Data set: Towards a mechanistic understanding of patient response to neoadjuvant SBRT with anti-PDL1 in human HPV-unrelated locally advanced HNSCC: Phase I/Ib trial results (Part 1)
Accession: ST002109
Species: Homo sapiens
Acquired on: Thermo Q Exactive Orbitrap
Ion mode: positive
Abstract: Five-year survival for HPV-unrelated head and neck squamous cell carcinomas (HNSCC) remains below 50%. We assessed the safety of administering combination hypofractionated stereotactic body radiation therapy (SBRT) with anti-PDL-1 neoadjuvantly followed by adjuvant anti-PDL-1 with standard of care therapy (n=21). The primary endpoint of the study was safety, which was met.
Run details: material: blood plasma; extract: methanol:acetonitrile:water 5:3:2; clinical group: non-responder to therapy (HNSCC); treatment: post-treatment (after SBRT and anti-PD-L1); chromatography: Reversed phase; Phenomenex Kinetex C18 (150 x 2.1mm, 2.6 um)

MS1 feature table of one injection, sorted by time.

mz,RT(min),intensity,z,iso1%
71.530,0.58,2.6e5,-,-
160.524,0.58,2.6e5,-,-
68.983,0.58,2.5e5,-,-
147.516,0.58,2.0e5,-,-
96.535,0.58,1.9e5,-,-
177.996,0.58,1.9e5,-,-
268.961,0.58,1.9e5,-,-
80.949,0.58,1.7e5,-,-
101.053,0.58,1.6e5,-,-
196.973,0.58,1.5e5,-,-
106.024,0.58,1.4e5,-,-
104.050,0.58,1.4e5,-,-
197.041,0.58,1.2e5,-,-
92.043,0.58,1.2e5,-,-
71.532,0.58,1.1e5,-,-
89.546,0.58,1.1e5,-,-
115.087,0.58,2.5e5,-,-
84.038,0.58,2.2e5,-,-
396.885,0.58,2.0e5,-,-
140.002,0.58,1.9e5,-,-
326.931,0.58,1.8e5,-,-
328.897,0.58,1.3e5,-,-
336.912,0.58,1.1e5,-,-
81.017,0.59,2.9e5,-,-
458.855,0.59,2.7e5,-,-
101.528,0.59,2.7e5,-,-
168.010,0.59,2.6e5,-,-
111.537,0.59,2.5e5,-,-
124.544,0.59,2.5e5,-,-
126.536,0.59,2.4e5,-,-
181.028,0.59,2.3e5,-,-
353.048,0.59,2.1e5,-,-
104.532,0.59,2.0e5,-,-
180.044,0.59,2.0e5,-,-
142.034,0.59,2.0e5,-,-
158.012,0.59,1.9e5,-,-
213.018,0.59,1.8e5,-,-
80.989,0.59,1.8e5,-,-
80.017,0.59,1.7e5,-,-
79.517,0.59,1.4e5,-,-
135.053,0.59,1.4e5,-,-
668.833,0.59,2.4e5,-,-
649.123,0.59,2.3e5,1,57
301.141,0.59,1.9e5,-,-
742.838,0.59,1.7e5,-,-
97.029,0.59,1.7e5,-,-
400.935,0.59,1.7e5,-,-
804.802,0.59,1.6e5,-,-
693.833,0.59,1.5e5,-,-
189.052,0.59,1.5e5,-,-
257.078,0.59,1.2e5,-,-
612.880,0.60,2.8e5,-,-
544.893,0.60,2.7e5,-,-
968.794,0.60,2.6e5,-,-
292.914,0.60,2.4e5,-,-
456.844,0.60,2.3e5,-,-
224.927,0.60,2.1e5,-,-
592.818,0.60,2.0e5,-,-
665.860,0.60,1.9e5,-,-
796.781,0.60,1.5e5,-,-
195.099,0.60,1.3e5,-,-
187.013,0.60,1.0e5,-,-
783.814,0.60,2.5e5,-,-
699.853,0.60,2.4e5,-,-
633.149,0.60,2.3e5,1,50
406.952,0.60,1.6e5,-,-
263.056,0.60,1.2e5,-,-
474.939,0.61,2.1e5,-,-
161.128,0.61,2.0e5,-,-
155.079,0.61,1.8e5,-,-
313.035,0.61,1.7e5,-,-
542.927,0.61,1.5e5,-,-
207.050,0.61,1.4e5,-,-
255.120,0.61,1.3e5,-,-
818.772,0.61,2.8e5,-,-
768.803,0.61,2.6e5,-,-
410.847,0.61,2.6e5,-,-
836.791,0.61,2.5e5,-,-
658.836,0.61,2.4e5,-,-
750.784,0.61,2.4e5,-,-
532.846,0.61,2.3e5,-,-
546.822,0.61,2.3e5,-,-
682.797,0.61,2.3e5,-,-
608.868,0.61,2.1e5,-,-
600.834,0.61,2.1e5,-,-
964.780,0.61,2.1e5,-,-
616.856,0.61,1.9e5,-,-
886.759,0.61,1.8e5,-,-
336.015,0.61,1.8e5,-,-
192.074,0.61,1.5e5,-,-
216.014,0.61,1.3e5,-,-
342.860,0.61,1.2e5,-,-
560.131,0.61,1.2e5,-,-
338.965,0.61,1.1e5,-,-
490.913,0.61,9.8e4,-,-
422.926,0.61,9.3e4,-,-
236.071,0.61,9.2e4,-,-
192.910,0.62,1.7e5,-,-
197.101,0.62,1.5e5,-,-
776.793,0.62,2.5e5,-,-
285.988,0.62,2.3e5,-,-
844.781,0.62,1.9e5,-,-
214.057,0.62,1.5e5,-,-
240.967,0.63,2.7e5,-,-
165.988,0.63,1.7e5,-,-
222.988,0.63,1.6e5,-,-
113.108,0.63,1.3e5,-,-
101.004,0.63,9.4e4,-,-
98.513,0.63,8.9e4,-,-
114.893,0.63,2.4e5,-,-
308.954,0.63,2.3e5,-,-
232.017,0.63,2.0e5,-,-
284.995,0.63,1.9e5,-,-
205.067,0.63,1.8e5,-,-
280.092,0.63,1.8e5,-,-
192.998,0.63,1.2e5,-,-
209.012,0.63,1.1e5,-,-
276.985,0.64,2.7e5,-,-
271.964,0.64,2.6e5,-,-
170.042,0.64,2.2e5,-,-
163.109,0.64,2.2e5,-,-
306.976,0.64,1.9e5,-,-
154.880,0.64,1.8e5,-,-
158.040,0.64,1.7e5,-,-
443.071,0.64,1.4e5,-,-
189.134,0.64,1.2e5,-,-
220.557,0.65,1.7e5,-,-
229.980,0.65,8.6e4,-,-
325.055,0.65,1.4e5,-,-
202.118,0.66,2.8e5,-,-
178.086,0.66,2.6e5,-,-
134.027,0.66,2.5e5,-,-
414.045,0.66,2.5e5,-,-
214.051,0.66,2.1e5,-,-
248.149,0.66,2.1e5,-,-
294.003,0.66,2.0e5,-,-
157.097,0.66,1.9e5,-,-
221.064,0.66,1.8e5,-,-
80.050,0.66,1.8e5,-,-
142.048,0.66,1.6e5,-,-
113.035,0.66,1.5e5,-,-
227.063,0.66,1.2e5,-,-
124.076,0.66,1.0e5,-,-
370.073,0.66,9.8e4,-,-
115.039,0.66,2.8e5,-,-
182.985,0.66,2.6e5,-,-
227.079,0.66,2.3e5,-,-
188.035,0.66,2.2e5,-,-
181.071,0.66,2.1e5,-,-
174.014,0.66,2.0e5,-,-
163.060,0.66,2.0e5,-,-
111.537,0.66,1.7e5,-,-
298.052,0.66,1.7e5,-,-
97.534,0.66,1.6e5,-,-
181.008,0.66,1.6e5,-,-
175.048,0.66,1.5e5,-,-
180.102,0.66,1.4e5,-,-
149.060,0.66,1.4e5,-,-
158.003,0.66,1.4e5,-,-
215.128,0.66,1.3e5,-,-
111.044,0.66,1.3e5,-,-
219.047,0.66,1.3e5,-,-
87.045,0.66,1.3e5,-,-
255.037,0.66,1.3e5,-,-
141.958,0.66,1.3e5,-,-
243.027,0.66,1.2e5,-,-
171.062,0.66,1.2e5,-,-
199.046,0.66,9.7e4,-,-
87.094,0.66,9.3e4,-,-
162.058,0.67,1.9e5,-,-
332.958,0.67,1.5e5,-,-
152.071,0.67,1.4e5,-,-
306.049,0.67,1.2e5,-,-
171.552,0.67,1.2e5,-,-
142.086,0.67,1.0e5,-,-
100.040,0.67,8.7e4,-,-
380.969,0.68,2.5e5,-,-
96.045,0.68,2.3e5,-,-
122.547,0.68,1.5e5,-,-
181.026,0.68,1.4e5,-,-
238.862,0.68,1.4e5,-,-
200.906,0.68,2.2e5,-,-
124.938,0.68,1.8e5,-,-
183.974,0.68,1.7e5,-,-
338.985,0.68,1.5e5,-,-
582.207,0.68,1.4e5,1,45
258.110,0.68,1.4e5,-,-
278.881,0.68,1.4e5,-,-
84.058,0.68,1.3e5,-,-
434.044,0.68,1.1e5,-,-
154.050,0.68,1.1e5,-,-
307.997,0.68,9.7e4,-,-
261.037,0.68,9.5e4,-,-
134.039,0.68,8.7e4,-,-
656.225,0.68,7.4e4,-,-
240.180,0.68,5.8e4,-,-
146.060,0.68,5.2e4,-,-
75.064,0.69,2.2e5,-,-
432.047,0.69,1.5e5,-,-
255.232,0.69,1.1e5,-,-
